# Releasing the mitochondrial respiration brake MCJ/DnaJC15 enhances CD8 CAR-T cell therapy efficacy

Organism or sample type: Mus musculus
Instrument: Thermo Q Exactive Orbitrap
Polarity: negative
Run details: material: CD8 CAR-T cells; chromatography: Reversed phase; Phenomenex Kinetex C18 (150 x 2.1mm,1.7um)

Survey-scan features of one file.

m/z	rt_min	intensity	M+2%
72.993	3.69	2.3e5	-
389.322	3.69	1.6e5	-
299.259	3.69	1.2e5	-
670.373	3.69	7.7e4	-
630.340	3.69	6.3e4	-
702.597	3.69	6.2e4	-
473.385	3.70	5.7e5	-
773.534	3.70	3.7e5	-
594.376	3.70	1.8e5	-
367.215	3.70	1.7e5	-
307.195	3.70	1.5e5	-
403.289	3.70	1.4e5	-
617.482	3.70	1.2e5	-
114.020	3.70	1.2e5	-
407.265	3.70	9.5e4	-
389.331	3.70	9.4e4	-
794.533	3.70	8.5e4	-
227.041	3.70	8.1e4	-
269.249	3.70	6.8e4	-
786.673	3.70	6.3e4	-
539.326	3.70	6.1e4	-
311.296	3.70	6.1e4	-
465.307	3.70	1.2e5	-
100.004	3.70	7.8e4	-
249.150	3.70	6.2e4	-
890.584	3.71	1.5e5	-
516.391	3.71	1.4e5	-
157.123	3.71	1.2e5	-
97.328	3.71	1.0e5	-
586.532	3.71	9.6e4	-
297.244	3.71	9.4e4	-
801.565	3.71	8.8e4	-
86.173	3.71	7.9e4	-
762.537	3.71	6.5e4	-
87.009	3.71	5.8e5	-
366.223	3.71	3.8e5	-
365.164	3.71	3.4e5	-
389.293	3.71	2.5e5	-
378.294	3.71	1.4e5	-
241.217	3.71	8.3e4	-
112.955	3.71	7.7e4	-
263.129	3.71	6.9e4	-
561.401	3.71	6.8e4	-
223.118	3.71	6.7e4	-
173.118	3.71	6.3e4	-
80.917	3.72	4.3e5	-
467.287	3.72	3.1e5	-
306.202	3.72	2.4e5	-
701.594	3.72	1.3e5	-
561.438	3.72	9.9e4	-
137.024	3.72	8.1e4	-
297.120	3.72	7.0e4	-
193.123	3.72	6.5e4	-
299.099	3.72	5.0e5	-
256.236	3.72	2.5e5	-
389.296	3.72	2.0e5	-
161.100	3.72	1.0e5	-
164.035	3.72	8.6e4	-
721.502	3.72	7.7e4	-
612.331	3.72	6.2e4	-
199.061	3.72	6.0e4	-
757.657	3.73	3.8e5	-
914.584	3.73	2.0e5	-
325.311	3.73	1.4e5	-
240.077	3.73	1.3e5	-
832.550	3.73	1.2e5	-
445.372	3.73	5.0e5	-
589.469	3.73	3.8e5	-
329.288	3.73	3.6e5	-
449.295	3.73	3.0e5	51
187.061	3.73	1.8e5	-
502.294	3.73	1.1e5	-
556.304	3.73	1.0e5	-
68.174	3.73	9.9e4	-
567.536	3.73	1.1e5	-
357.123	3.73	1.0e5	-
143.035	3.73	9.2e4	-
389.273	3.73	8.3e4	-
379.252	3.74	4.7e5	-
403.325	3.74	3.8e5	-
207.106	3.74	3.7e5	-
411.170	3.74	3.6e5	-
579.358	3.74	3.5e5	-
758.660	3.74	2.0e5	-
201.077	3.74	1.8e5	-
523.349	3.74	1.7e5	-
245.103	3.74	1.6e5	-
157.051	3.74	1.5e5	-
97.066	3.74	1.4e5	-
91.004	3.74	1.4e5	-
171.048	3.74	1.2e5	-
880.512	3.74	1.2e5	-
243.087	3.74	1.1e5	-
687.579	3.74	1.0e5	-
212.999	3.74	9.8e4	-
93.001	3.74	9.8e4	-
227.129	3.74	9.3e4	-
319.241	3.74	9.2e4	-
257.139	3.74	8.0e4	-
818.499	3.74	5.9e5	24
